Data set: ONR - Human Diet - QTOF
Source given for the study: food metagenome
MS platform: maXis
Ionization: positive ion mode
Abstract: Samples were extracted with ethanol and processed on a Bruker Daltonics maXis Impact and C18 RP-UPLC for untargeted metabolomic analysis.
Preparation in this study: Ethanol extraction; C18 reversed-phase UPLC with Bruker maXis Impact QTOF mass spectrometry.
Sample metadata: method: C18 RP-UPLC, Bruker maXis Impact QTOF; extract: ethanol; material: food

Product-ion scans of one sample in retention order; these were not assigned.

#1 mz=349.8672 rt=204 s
129.102 <100>, 84.081 <25>, 216.133 <22>, 72.081 <21>, 104.054 <17>, 155.119 <13>, 189.069 <8>, 297.193 <8>, 130.106 <8>, 201.088 <7>,
315.203 <7>, 120.081 <5>, 217.136 <5>, 157.099 <4>, 158.099 <4>, 210.160 <4>, 136.075 <4>, 203.122 <4>, 110.064 <4>, 102.055 <4>,
226.119 <3>, 240.133 <3>, 228.171 <3>, 110.096 <3>, 198.122 <3>, 183.147 <3>, 171.113 <3>, 199.105 <3>

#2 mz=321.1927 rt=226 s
110.071 <100>, 84.081 <33>, 166.061 <24>, 70.066 <18>, 120.080 <15>, 263.140 <11>, 235.118 <10>, 178.136 <9>, 176.125 <8>, 129.107 <8>,
144.101 <8>, 86.098 <7>, 136.078 <6>, 224.157 <6>, 223.156 <5>, 167.120 <5>, 190.136 <5>, 112.077 <5>, 138.067 <5>, 221.098 <5>,
251.148 <5>

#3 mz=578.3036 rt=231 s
173.092 <100>, 174.096 <8>, 528.280 <6>, 241.130 <6>, 269.125 <5>, 70.065 <5>, 87.056 <4>, 511.255 <4>, 272.160 <4>, 244.130 <4>,
86.097 <4>, 399.235 <3>, 286.152 <3>, 228.136 <2>, 72.082 <2>, 500.288 <2>, 371.240 <2>

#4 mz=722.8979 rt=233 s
244.129 <100>, 147.077 <16>, 245.132 <13>, 227.103 <5>, 440.251 <3>, 70.065 <3>, 173.128 <2>, 696.379 <2>, 246.136 <2>, 169.134 <2>

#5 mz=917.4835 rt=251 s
585.324 <100>, 355.161 <45>, 454.230 <42>, 586.327 <33>, 863.450 <28>, 226.119 <25>, 917.481 <18>, 899.469 <17>, 732.358 <15>, 633.288 <15>,
864.452 <15>, 833.441 <11>, 900.475 <11>, 455.233 <10>, 356.164 <9>, 279.134 <9>, 603.278 <7>, 568.302 <7>, 587.330 <6>, 733.355 <6>,
426.233 <6>, 702.346 <6>, 624.333 <6>, 634.295 <5>, 251.139 <5>, 504.247 <5>, 755.430 <5>, 567.312 <5>

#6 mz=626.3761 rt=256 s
623.032 <100>, 129.102 <59>, 230.150 <42>, 329.219 <32>, 624.034 <26>, 256.166 <16>, 261.124 <13>, 233.130 <12>, 311.207 <11>, 442.302 <9>,
541.009 <9>, 369.251 <9>, 212.140 <8>, 626.376 <7>, 84.081 <7>, 499.268 <7>, 341.254 <6>, 183.149 <6>, 330.221 <6>, 414.310 <5>,
231.151 <5>, 405.728 <4>, 270.185 <4>, 622.028 <4>, 130.105 <4>, 294.181 <4>, 213.159 <3>, 185.129 <3>

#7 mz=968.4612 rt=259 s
245.114 <100>, 489.235 <81>, 426.202 <28>, 914.428 <25>, 965.495 <24>, 490.238 <21>, 560.271 <20>, 915.433 <14>, 966.494 <14>, 327.171 <13>,
396.191 <12>, 246.117 <12>, 355.167 <12>, 670.327 <11>, 950.455 <9>, 444.213 <8>, 392.184 <8>, 884.417 <8>, 561.276 <8>, 640.316 <7>,
671.326 <7>, 427.205 <7>, 217.134 <7>, 951.454 <6>, 896.421 <6>, 316.166 <5>, 491.241 <5>, 885.423 <5>

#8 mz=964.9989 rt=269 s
244.130 <100>, 408.215 <29>, 309.146 <23>, 378.204 <22>, 955.992 <16>, 281.151 <15>, 955.491 <15>, 245.133 <15>, 279.136 <14>, 327.157 <12>,
345.168 <12>, 571.279 <11>, 956.495 <10>, 444.236 <10>, 937.480 <9>, 317.173 <9>, 426.225 <9>, 937.980 <9>, 299.162 <8>, 251.141 <8>,
541.268 <8>, 147.077 <8>, 733.878 <6>, 652.345 <6>, 409.217 <6>, 816.435 <6>, 938.484 <5>, 379.208 <5>

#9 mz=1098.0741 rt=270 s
244.130 <100>, 1098.074 <46>, 200.104 <17>, 728.395 <17>, 1059.559 <14>, 245.133 <14>, 629.328 <13>, 891.459 <11>, 594.326 <10>, 611.319 <10>,
230.114 <10>, 1060.565 <9>, 710.388 <9>, 516.244 <9>, 301.152 <8>, 711.382 <7>, 412.221 <7>, 729.398 <7>, 429.211 <7>, 147.077 <6>,
529.298 <6>, 498.236 <5>, 612.315 <5>, 873.452 <5>, 317.147 <5>, 365.220 <5>, 283.141 <5>, 411.201 <5>

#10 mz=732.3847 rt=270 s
244.130 <100>, 136.077 <39>, 147.077 <26>, 245.131 <20>, 200.103 <19>, 217.136 <18>, 213.124 <16>, 230.115 <13>, 70.066 <10>, 703.355 <9>,
299.138 <9>, 130.051 <8>, 227.104 <8>, 120.082 <8>, 110.073 <8>, 728.396 <8>, 530.288 <8>, 183.078 <7>, 301.151 <7>, 616.322 <6>,
337.226 <6>, 629.328 <6>, 474.287 <6>, 530.786 <6>, 412.221 <6>, 502.280 <5>, 201.126 <5>, 300.193 <5>

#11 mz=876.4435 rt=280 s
230.113 <100>, 200.102 <25>, 300.194 <21>, 201.120 <16>, 365.217 <15>, 860.424 <14>, 861.435 <13>, 594.322 <13>, 244.127 <13>, 183.077 <13>,
337.222 <13>, 231.116 <12>, 213.087 <11>, 136.077 <11>, 301.152 <9>, 283.141 <8>, 173.129 <8>, 263.141 <7>, 183.151 <7>, 317.140 <7>,
155.082 <6>, 245.122 <6>, 616.308 <6>, 873.944 <6>, 172.107 <6>, 629.325 <6>, 392.193 <5>, 316.168 <5>

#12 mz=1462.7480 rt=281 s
594.325 <100>, 838.446 <40>, 595.328 <31>, 1444.740 <28>, 1445.740 <21>, 1462.750 <20>, 365.219 <20>, 609.341 <17>, 839.449 <17>, 1001.507 <11>,
1446.739 <10>, 337.225 <8>, 1002.515 <7>, 230.116 <6>, 596.332 <6>, 1408.709 <5>, 408.211 <5>, 1447.758 <5>, 840.456 <4>, 577.304 <4>,
1215.629 <4>, 610.340 <4>, 571.278 <3>, 1409.727 <3>, 399.204 <3>, 440.250 <3>, 815.405 <3>, 772.405 <3>

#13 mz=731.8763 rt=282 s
230.113 <100>, 337.223 <19>, 365.219 <16>, 183.150 <11>, 609.340 <10>, 231.117 <10>, 408.209 <9>, 213.088 <9>, 594.323 <8>, 309.145 <7>,
70.066 <7>, 155.081 <7>, 252.134 <6>, 399.203 <6>, 378.204 <5>, 571.277 <5>, 217.133 <5>, 338.227 <5>, 133.061 <5>, 610.344 <5>,
345.164 <5>, 245.127 <5>, 281.151 <4>, 261.122 <4>, 240.172 <4>, 279.136 <4>, 581.345 <4>, 327.153 <4>

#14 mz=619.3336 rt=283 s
540.006 <100>, 477.990 <38>, 558.016 <36>, 393.971 <22>, 475.993 <22>, 455.988 <21>, 120.081 <16>, 413.977 <14>, 415.972 <12>, 331.955 <10>,
351.959 <9>, 219.149 <9>, 267.149 <7>, 217.134 <7>, 457.985 <7>, 247.144 <6>, 541.011 <6>, 227.103 <6>, 353.955 <6>, 289.944 <6>,
291.941 <5>, 311.949 <5>, 326.171 <5>, 395.966 <5>, 290.928 <4>, 295.146 <4>, 329.957 <4>, 478.989 <4>

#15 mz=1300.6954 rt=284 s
594.325 <100>, 1300.695 <99>, 838.447 <34>, 595.328 <31>, 365.219 <22>, 839.449 <15>, 609.341 <13>, 1071.589 <13>, 337.224 <10>, 1001.510 <8>,
1072.591 <8>, 300.192 <7>, 230.114 <7>, 596.330 <6>, 707.377 <5>, 366.223 <5>, 1002.513 <5>, 463.257 <4>, 577.300 <4>, 610.343 <4>,
840.452 <4>, 560.309 <4>, 399.204 <4>, 1073.594 <3>, 861.451 <3>, 440.251 <3>, 741.393 <3>, 201.124 <3>

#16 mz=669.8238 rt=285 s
625.318 <100>, 541.274 <90>, 669.823 <80>, 661.312 <79>, 625.819 <77>, 541.775 <66>, 661.812 <59>, 626.321 <35>, 542.277 <26>, 173.129 <25>,
662.313 <22>, 612.806 <20>, 201.124 <18>, 664.319 <16>, 526.268 <16>, 613.303 <16>, 610.312 <13>, 436.205 <10>, 664.824 <9>, 626.820 <9>,
610.813 <8>, 394.195 <8>, 498.733 <7>, 612.313 <7>, 498.240 <7>, 526.771 <7>, 628.325 <6>, 662.814 <6>

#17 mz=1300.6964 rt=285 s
594.326 <100>, 1300.695 <77>, 838.447 <31>, 595.329 <30>, 365.219 <24>, 839.449 <15>, 337.225 <12>, 609.341 <12>, 1071.589 <11>, 300.192 <9>,
230.114 <8>, 1072.592 <8>, 1001.511 <7>, 596.331 <6>, 463.257 <5>, 366.223 <5>, 707.379 <5>, 577.299 <5>, 1002.516 <4>, 610.342 <4>,
840.453 <4>, 560.309 <3>, 201.124 <3>, 440.250 <3>, 399.203 <3>, 408.195 <3>, 741.395 <2>, 245.129 <2>

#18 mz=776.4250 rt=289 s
245.114 <100>, 583.325 <28>, 230.114 <20>, 725.417 <18>, 707.408 <16>, 296.198 <13>, 584.328 <12>, 197.129 <12>, 246.116 <11>, 331.161 <10>,
395.264 <10>, 455.264 <9>, 342.183 <9>, 472.294 <8>, 626.353 <7>, 70.066 <7>, 726.419 <6>, 169.134 <6>, 397.244 <6>, 555.326 <6>,
608.342 <6>, 496.313 <5>, 708.410 <5>, 486.272 <5>, 355.162 <5>, 585.330 <5>, 119.082 <5>, 217.133 <5>

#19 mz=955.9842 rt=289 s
244.130 <100>, 408.212 <16>, 245.132 <15>, 309.145 <12>, 378.203 <11>, 279.134 <8>, 946.977 <8>, 946.478 <8>, 281.149 <8>, 147.077 <7>,
345.167 <7>, 327.155 <7>, 947.480 <6>, 724.864 <6>, 444.237 <6>, 426.225 <5>, 928.464 <5>, 643.332 <5>, 251.141 <5>, 725.361 <5>,
571.275 <4>, 541.264 <4>, 928.969 <4>, 299.160 <4>, 655.342 <4>, 521.272 <4>, 643.835 <4>, 317.170 <4>

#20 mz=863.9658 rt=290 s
244.130 <100>, 245.132 <15>, 147.077 <14>, 300.192 <12>, 201.124 <9>, 365.219 <8>, 337.224 <7>, 655.342 <5>, 609.340 <5>, 227.103 <5>,
776.431 <4>, 299.136 <4>, 463.256 <3>, 281.125 <3>, 173.129 <3>, 412.220 <3>, 130.050 <2>, 707.376 <2>, 212.103 <2>, 758.421 <2>,
394.209 <2>

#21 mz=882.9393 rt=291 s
882.938 <100>, 201.124 <29>, 173.129 <15>, 300.193 <15>, 244.130 <14>, 873.925 <8>, 874.427 <7>, 746.881 <7>, 761.377 <7>, 747.382 <7>,
760.875 <6>, 651.316 <5>, 541.271 <5>, 690.336 <5>, 876.933 <4>, 651.815 <4>, 821.417 <4>, 136.075 <4>, 874.925 <4>, 821.918 <4>,
541.775 <4>, 877.434 <4>, 732.849 <3>, 818.402 <3>, 733.345 <3>, 818.911 <3>, 245.131 <3>, 761.879 <3>

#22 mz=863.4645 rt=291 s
244.130 <100>, 245.132 <15>, 147.077 <14>, 300.193 <12>, 201.124 <10>, 365.219 <8>, 337.224 <8>, 227.103 <5>, 609.340 <4>, 655.342 <4>,
299.136 <4>, 776.432 <3>, 173.129 <3>, 463.257 <3>, 281.125 <3>, 412.220 <3>, 212.104 <2>, 366.220 <2>, 130.050 <2>, 70.066 <2>,
707.377 <2>, 394.210 <2>

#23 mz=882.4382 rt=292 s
882.437 <100>, 201.123 <35>, 300.192 <19>, 244.129 <18>, 173.129 <18>, 873.924 <8>, 747.384 <7>, 746.869 <7>, 690.837 <7>, 760.880 <7>,
732.846 <7>, 690.336 <7>, 263.139 <7>, 651.314 <6>, 136.076 <6>, 874.429 <6>, 541.273 <6>, 821.915 <5>, 874.914 <5>, 761.377 <5>,
818.909 <5>, 818.406 <4>, 876.931 <4>, 202.127 <4>, 541.781 <4>, 761.887 <4>, 529.754 <4>, 217.134 <4>

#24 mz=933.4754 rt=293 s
244.130 <100>, 400.209 <74>, 301.140 <68>, 273.146 <37>, 245.132 <19>, 401.214 <16>, 563.275 <16>, 147.075 <13>, 733.873 <10>, 652.341 <10>,
640.368 <10>, 302.142 <9>, 217.133 <9>, 564.272 <8>, 816.427 <7>, 734.375 <7>, 323.174 <6>, 130.050 <5>, 187.108 <5>, 392.193 <5>,
160.061 <5>, 641.367 <5>, 70.066 <5>, 577.206 <5>, 652.848 <5>, 653.347 <5>, 695.349 <4>, 337.225 <4>

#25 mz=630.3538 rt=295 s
229.155 <100>, 187.107 <28>, 230.158 <15>, 215.103 <10>, 183.149 <9>, 70.066 <9>, 110.071 <8>, 251.150 <6>, 223.157 <6>, 344.145 <6>,
263.137 <5>, 607.319 <5>, 271.109 <5>, 129.103 <5>, 571.281 <5>, 458.189 <4>, 84.045 <4>, 244.094 <4>, 365.193 <4>, 461.287 <4>,
84.080 <4>, 136.077 <3>, 299.101 <3>, 608.335 <3>, 211.145 <3>, 261.133 <3>, 111.075 <3>, 188.110 <2>

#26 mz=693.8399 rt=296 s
229.155 <100>, 136.076 <23>, 313.151 <16>, 230.159 <12>, 70.066 <9>, 207.113 <9>, 662.294 <8>, 471.237 <6>, 285.156 <6>, 242.113 <5>,
634.299 <5>, 159.091 <5>, 350.150 <5>, 499.230 <4>, 327.134 <3>, 259.138 <3>, 183.150 <3>, 663.296 <3>, 129.103 <3>, 513.210 <3>,
547.248 <2>, 476.218 <2>, 314.150 <2>, 322.155 <2>, 235.108 <2>, 224.101 <2>, 258.121 <2>, 330.178 <2>

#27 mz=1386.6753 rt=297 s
1158.525 <100>, 1159.531 <75>, 1386.672 <69>, 1160.532 <29>, 896.397 <26>, 1059.456 <25>, 733.328 <21>, 924.426 <19>, 662.294 <16>, 499.230 <13>,
1060.454 <13>, 825.355 <13>, 995.468 <12>, 313.152 <12>, 897.401 <11>, 547.250 <11>, 1130.523 <10>, 229.155 <10>, 734.332 <9>, 1061.461 <8>,
925.434 <8>, 1161.528 <7>, 513.213 <7>, 1131.537 <7>, 471.235 <6>, 826.356 <6>, 663.294 <6>, 1152.572 <6>

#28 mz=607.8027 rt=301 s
227.103 <100>, 327.170 <76>, 120.082 <55>, 426.201 <52>, 471.224 <46>, 166.086 <45>, 199.107 <45>, 217.133 <38>, 297.160 <38>, 355.166 <36>,
245.129 <34>, 396.194 <33>, 265.154 <29>, 228.104 <29>, 345.181 <24>, 326.169 <24>, 264.124 <23>, 444.215 <23>, 72.081 <21>, 70.066 <21>,
427.207 <17>, 328.175 <16>, 282.134 <15>, 472.229 <15>, 363.194 <15>, 373.177 <15>, 462.225 <15>, 169.096 <14>

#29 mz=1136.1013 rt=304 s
941.009 <100>, 245.114 <98>, 941.512 <98>, 336.156 <58>, 942.015 <55>, 308.161 <46>, 827.429 <42>, 326.171 <33>, 942.513 <26>, 1109.083 <24>,
583.325 <24>, 849.411 <22>, 1108.582 <21>, 828.431 <20>, 1109.588 <20>, 306.146 <18>, 354.167 <18>, 819.455 <17>, 818.960 <16>, 355.163 <15>,
308.197 <14>, 1127.095 <13>, 373.174 <12>, 1126.597 <12>, 1127.602 <12>, 278.149 <12>, 337.160 <11>, 246.115 <11>

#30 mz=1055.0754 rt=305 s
491.251 <100>, 735.372 <94>, 1052.546 <80>, 941.512 <78>, 941.010 <76>, 245.115 <61>, 1053.548 <55>, 736.375 <45>, 942.014 <44>, 1055.074 <34>,
326.172 <33>, 492.254 <29>, 227.103 <28>, 806.409 <27>, 827.429 <23>, 200.140 <22>, 570.294 <19>, 887.467 <19>, 942.514 <18>, 562.303 <17>,
471.225 <16>, 583.325 <15>, 818.959 <14>, 807.412 <14>, 819.460 <14>, 228.134 <13>, 737.377 <12>, 849.412 <11>

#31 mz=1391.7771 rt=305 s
245.114 <100>, 827.431 <73>, 828.434 <32>, 583.325 <31>, 1259.737 <30>, 1260.742 <22>, 246.117 <12>, 584.329 <11>, 829.436 <9>, 373.172 <8>,
1261.743 <8>, 1032.612 <8>, 865.477 <8>, 455.266 <7>, 926.499 <7>, 1160.668 <6>, 638.352 <6>, 342.183 <6>, 355.162 <6>, 941.011 <5>,
1054.574 <5>, 1033.611 <4>, 941.514 <4>, 472.292 <4>, 682.393 <4>, 927.502 <4>, 1044.083 <3>, 1043.581 <3>

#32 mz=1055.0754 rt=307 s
941.011 <100>, 941.511 <99>, 245.114 <86>, 942.013 <57>, 1055.074 <44>, 200.140 <32>, 491.251 <31>, 827.431 <27>, 942.515 <22>, 735.372 <21>,
818.958 <20>, 228.135 <19>, 583.324 <19>, 819.458 <19>, 849.411 <15>, 828.433 <14>, 308.197 <14>, 1052.546 <14>, 227.103 <12>, 326.172 <12>,
246.117 <12>, 1053.546 <10>, 638.351 <10>, 736.375 <10>, 932.511 <9>, 325.188 <9>, 933.015 <8>, 819.960 <8>

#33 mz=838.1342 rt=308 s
245.114 <100>, 583.324 <34>, 340.162 <18>, 453.246 <17>, 653.364 <16>, 584.328 <15>, 455.264 <14>, 827.431 <14>, 246.117 <14>, 342.182 <13>,
638.353 <10>, 226.119 <8>, 828.433 <8>, 635.353 <7>, 472.294 <7>, 296.197 <7>, 654.368 <6>, 537.302 <6>, 197.128 <6>, 427.271 <6>,
620.339 <5>, 639.352 <5>, 169.135 <5>, 70.066 <5>, 555.331 <5>, 454.246 <5>, 355.161 <5>, 425.250 <5>

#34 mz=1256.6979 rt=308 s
245.114 <100>, 827.432 <94>, 583.325 <57>, 828.434 <49>, 653.361 <42>, 584.327 <21>, 453.246 <18>, 1055.077 <15>, 941.008 <15>, 941.511 <15>,
829.435 <14>, 1032.607 <13>, 455.265 <13>, 635.351 <13>, 654.365 <12>, 373.172 <11>, 1055.581 <11>, 355.162 <11>, 926.499 <10>, 342.184 <10>,
1054.572 <10>, 340.162 <9>, 246.116 <9>, 942.013 <9>, 1063.063 <8>, 636.344 <8>, 638.352 <7>, 1033.617 <7>

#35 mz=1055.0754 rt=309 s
941.010 <100>, 941.511 <100>, 245.114 <86>, 942.013 <54>, 200.140 <34>, 1055.075 <33>, 827.429 <25>, 942.514 <23>, 228.135 <21>, 818.957 <19>,
819.458 <18>, 583.324 <17>, 849.410 <16>, 308.198 <15>, 828.433 <11>, 246.116 <11>, 819.961 <9>, 325.187 <9>, 638.353 <9>, 933.015 <8>,
932.512 <8>, 355.162 <8>, 409.246 <8>, 943.015 <8>, 584.327 <7>, 373.172 <6>, 537.303 <6>, 850.412 <6>

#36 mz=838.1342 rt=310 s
245.114 <100>, 583.325 <35>, 340.160 <21>, 453.246 <20>, 246.119 <18>, 342.183 <16>, 653.367 <16>, 455.267 <13>, 217.134 <13>, 187.144 <12>,
472.294 <12>, 638.348 <11>, 827.427 <10>, 263.142 <10>, 427.271 <10>, 226.122 <9>, 203.121 <9>, 314.170 <9>, 584.328 <9>, 244.129 <8>,
537.302 <8>, 654.361 <8>, 425.243 <8>, 296.196 <8>, 120.081 <8>, 828.427 <8>, 555.328 <6>, 835.484 <6>

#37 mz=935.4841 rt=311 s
341.182 <100>, 244.129 <43>, 302.149 <23>, 342.186 <19>, 120.081 <10>, 245.131 <9>, 395.227 <8>, 147.078 <7>, 708.335 <7>, 278.152 <6>,
821.416 <6>, 526.271 <5>, 367.235 <5>, 296.162 <5>, 488.250 <5>, 303.152 <5>, 183.150 <4>, 110.071 <4>, 405.213 <4>, 822.415 <4>,
343.188 <3>, 365.198 <3>, 217.132 <3>, 571.272 <3>, 416.196 <3>, 187.107 <3>, 377.217 <3>, 223.156 <3>

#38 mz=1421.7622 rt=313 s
245.114 <100>, 827.430 <50>, 583.325 <38>, 828.434 <20>, 584.326 <15>, 246.117 <13>, 455.264 <10>, 373.173 <8>, 1032.611 <7>, 342.183 <7>,
829.438 <7>, 472.291 <5>, 355.161 <5>, 356.151 <5>, 926.494 <5>, 1202.628 <5>, 585.324 <5>, 555.338 <4>, 638.350 <4>, 1033.614 <4>,
1202.129 <4>, 456.269 <3>, 209.092 <3>, 486.270 <3>, 427.275 <3>, 1203.128 <3>, 927.505 <3>, 682.394 <3>

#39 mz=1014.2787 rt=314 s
341.182 <100>, 244.129 <27>, 342.186 <16>, 120.081 <8>, 187.144 <7>, 395.229 <6>, 526.273 <5>, 488.252 <5>, 245.123 <5>, 417.181 <4>,
147.076 <4>, 296.159 <4>, 377.218 <4>, 640.366 <4>, 278.152 <4>, 323.170 <4>, 195.114 <3>, 215.139 <3>, 70.066 <3>, 367.232 <3>,
251.144 <3>, 408.212 <3>, 343.186 <3>, 378.202 <2>, 673.341 <2>, 284.141 <2>, 217.134 <2>, 392.194 <2>

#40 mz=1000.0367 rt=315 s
245.114 <100>, 583.326 <34>, 827.428 <24>, 455.265 <15>, 638.349 <15>, 342.183 <15>, 246.116 <13>, 584.330 <13>, 296.195 <12>, 408.215 <12>,
197.129 <9>, 537.303 <9>, 409.244 <9>, 828.439 <8>, 378.201 <8>, 341.183 <8>, 308.196 <8>, 309.145 <8>, 472.292 <8>, 340.164 <8>,
201.124 <7>, 300.194 <7>, 555.327 <6>, 86.097 <6>, 456.266 <6>, 279.132 <6>, 519.299 <6>, 391.234 <5>

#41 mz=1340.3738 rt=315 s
245.113 <100>, 583.323 <25>, 827.427 <23>, 941.009 <17>, 828.428 <17>, 941.511 <17>, 341.181 <11>, 942.003 <10>, 1334.702 <9>, 408.211 <8>,
1334.045 <8>, 455.265 <8>, 373.172 <8>, 584.329 <7>, 638.353 <7>, 246.115 <7>, 378.205 <6>, 571.277 <6>, 355.163 <6>, 1060.562 <6>,
1334.381 <6>, 342.182 <5>, 340.160 <5>, 1340.383 <5>, 829.433 <5>, 425.263 <5>, 1335.032 <5>, 453.245 <4>

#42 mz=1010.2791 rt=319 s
640.366 <100>, 392.193 <67>, 341.182 <51>, 323.172 <44>, 641.370 <37>, 410.203 <35>, 491.261 <33>, 120.081 <28>, 395.230 <21>, 187.108 <19>,
526.270 <17>, 244.130 <16>, 393.197 <15>, 821.419 <15>, 708.334 <15>, 231.170 <15>, 543.315 <15>, 295.140 <14>, 226.118 <14>, 296.160 <13>,
159.112 <12>, 909.139 <12>, 278.151 <12>, 212.139 <12>, 492.266 <11>, 367.232 <10>, 822.413 <10>, 463.265 <10>

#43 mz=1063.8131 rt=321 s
640.365 <100>, 392.192 <54>, 323.173 <42>, 341.183 <41>, 641.369 <38>, 491.262 <35>, 410.204 <34>, 120.081 <24>, 526.270 <18>, 295.141 <16>,
245.116 <16>, 393.198 <16>, 543.311 <15>, 395.230 <15>, 244.130 <13>, 212.139 <13>, 226.120 <13>, 673.341 <13>, 324.174 <13>, 509.273 <11>,
159.112 <10>, 278.154 <10>, 342.186 <10>, 231.170 <10>, 492.265 <10>, 411.207 <10>, 296.160 <10>, 787.435 <10>

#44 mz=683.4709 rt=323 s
353.230 <100>, 187.109 <17>, 354.233 <14>, 183.150 <6>, 120.080 <5>, 110.071 <5>, 211.144 <4>, 217.133 <4>, 366.190 <4>, 426.176 <4>,
188.111 <3>, 129.102 <3>, 213.163 <3>, 183.115 <3>, 397.166 <3>, 70.065 <3>, 458.190 <3>, 159.094 <3>, 341.182 <3>, 115.086 <3>,
235.117 <3>, 365.194 <3>, 252.138 <2>, 249.101 <2>, 229.155 <2>, 352.706 <2>, 479.288 <2>, 243.139 <2>

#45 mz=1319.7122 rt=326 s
245.113 <100>, 827.429 <45>, 583.323 <45>, 828.435 <20>, 1032.609 <17>, 584.326 <17>, 455.266 <12>, 246.116 <10>, 638.349 <10>, 1033.615 <9>,
453.246 <8>, 373.171 <8>, 340.164 <7>, 342.181 <6>, 933.541 <6>, 555.329 <6>, 829.438 <5>, 355.161 <5>, 864.456 <5>, 609.340 <5>,
571.278 <4>, 1034.608 <4>, 395.265 <4>, 682.389 <4>, 926.500 <4>, 456.268 <4>, 378.204 <3>, 639.350 <3>

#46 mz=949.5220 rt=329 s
245.114 <100>, 583.324 <34>, 300.192 <18>, 827.429 <18>, 340.162 <17>, 455.266 <16>, 201.124 <14>, 638.350 <13>, 246.117 <13>, 584.327 <11>,
342.182 <11>, 453.245 <10>, 365.219 <8>, 828.432 <8>, 226.119 <7>, 472.293 <6>, 296.196 <6>, 337.224 <6>, 197.128 <6>, 609.338 <5>,
70.065 <5>, 463.256 <5>, 537.305 <5>, 308.197 <5>, 933.539 <5>, 409.245 <5>, 639.354 <5>, 217.134 <4>

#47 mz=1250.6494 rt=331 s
640.368 <100>, 231.098 <48>, 203.104 <34>, 641.371 <31>, 1250.651 <17>, 216.099 <16>, 410.203 <15>, 491.265 <14>, 446.185 <13>, 323.171 <13>,
543.319 <12>, 318.131 <11>, 204.105 <10>, 392.193 <10>, 303.130 <9>, 533.219 <9>, 244.126 <9>, 628.295 <9>, 1249.005 <9>, 646.303 <9>,
515.214 <9>, 428.173 <8>, 747.350 <8>, 463.270 <7>, 642.375 <7>, 509.264 <7>, 526.273 <7>, 245.116 <7>

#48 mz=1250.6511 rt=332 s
640.365 <100>, 203.103 <56>, 231.097 <53>, 641.369 <45>, 1250.657 <27>, 428.179 <23>, 323.171 <19>, 216.099 <19>, 244.129 <19>, 642.367 <18>,
410.203 <16>, 226.119 <16>, 491.261 <16>, 392.195 <12>, 303.136 <12>, 646.301 <12>, 515.207 <10>, 628.294 <10>, 842.432 <10>, 245.120 <9>,
285.119 <9>, 533.225 <9>, 168.066 <9>, 296.162 <9>, 365.191 <8>, 583.328 <8>, 318.129 <8>, 412.202 <7>

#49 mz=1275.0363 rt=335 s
273.145 <100>, 583.324 <37>, 245.115 <22>, 274.149 <17>, 584.329 <16>, 855.463 <15>, 300.194 <14>, 638.354 <11>, 455.268 <11>, 1032.616 <11>,
340.160 <10>, 176.091 <8>, 342.182 <8>, 856.469 <7>, 707.381 <7>, 246.117 <7>, 609.337 <6>, 1033.610 <5>, 226.117 <5>, 828.443 <5>,
201.122 <5>, 308.197 <5>, 682.391 <5>, 827.427 <4>, 453.241 <4>, 296.199 <4>, 968.514 <4>, 933.540 <4>

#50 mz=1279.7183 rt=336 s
273.145 <100>, 245.115 <47>, 583.325 <45>, 584.328 <27>, 274.149 <20>, 300.193 <19>, 176.092 <16>, 827.429 <12>, 955.521 <10>, 1279.724 <10>,
455.264 <10>, 1151.685 <10>, 201.126 <10>, 340.157 <9>, 638.338 <9>, 856.452 <8>, 1033.605 <8>, 855.465 <8>, 730.951 <8>, 246.119 <8>,
463.254 <7>, 1094.674 <7>, 401.203 <7>, 296.202 <7>, 136.074 <7>, 425.252 <7>, 198.125 <7>, 731.453 <6>

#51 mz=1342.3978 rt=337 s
475.223 <100>, 583.325 <55>, 227.103 <50>, 1057.536 <43>, 326.169 <32>, 638.348 <30>, 1032.610 <29>, 584.327 <27>, 1058.553 <24>, 476.228 <15>,
1033.610 <15>, 342.179 <13>, 455.271 <13>, 603.279 <12>, 1072.594 <11>, 201.125 <11>, 365.219 <10>, 908.491 <10>, 409.245 <10>, 300.190 <9>,
453.250 <9>, 199.110 <9>, 682.387 <9>, 1059.543 <9>, 340.161 <8>, 308.199 <8>, 463.252 <8>, 327.171 <8>
